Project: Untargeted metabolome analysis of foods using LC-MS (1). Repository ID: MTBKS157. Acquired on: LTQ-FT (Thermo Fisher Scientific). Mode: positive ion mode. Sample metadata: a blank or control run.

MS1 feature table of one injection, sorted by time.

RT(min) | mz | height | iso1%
83.84 | 249.206 | 3.6e3 | -
83.84 | 283.263 | 3.2e3 | 31
83.87 | 281.247 | 3.2e3 | -
83.87 | 422.296 | 2.5e3 | -
83.87 | 295.226 | 2.3e3 | -
83.90 | 440.267 | 5.2e3 | -
83.90 | 373.240 | 4.8e3 | -
83.90 | 253.086 | 3.7e3 | -
83.90 | 552.437 | 3.2e3 | -
83.93 | 789.164 | 4.7e3 | -
83.93 | 430.389 | 2.6e3 | -
83.93 | 345.282 | 2.5e3 | -
83.97 | 329.232 | 2.5e3 | -
84.04 | 613.844 | 5.4e3 | -
84.04 | 311.221 | 5.2e3 | -
84.04 | 424.970 | 3.1e3 | -
84.04 | 281.247 | 3.1e3 | 25
84.04 | 394.614 | 2.5e3 | -
84.04 | 413.233 | 2.5e3 | -
84.10 | 253.086 | 4.0e3 | 29
84.10 | 345.282 | 3.0e3 | -
84.10 | 399.253 | 2.8e3 | -
84.10 | 323.240 | 2.4e3 | -
84.14 | 613.837 | 5.9e3 | -
84.14 | 789.216 | 4.2e3 | -
84.14 | 431.243 | 2.3e3 | -
84.20 | 789.183 | 4.6e3 | -
84.20 | 1104.841 | 2.4e3 | -
84.23 | 311.221 | 5.0e3 | -
84.23 | 552.432 | 4.6e3 | -
84.23 | 394.597 | 3.8e3 | -
84.23 | 920.708 | 2.6e3 | -
84.27 | 690.521 | 5.1e3 | -
84.27 | 424.942 | 2.8e3 | -
84.27 | 378.285 | 2.5e3 | -
84.30 | 613.796 | 4.8e3 | -
84.30 | 394.587 | 3.1e3 | -
84.33 | 343.266 | 5.4e3 | 17
84.33 | 552.440 | 4.1e3 | -
84.33 | 424.956 | 3.3e3 | -
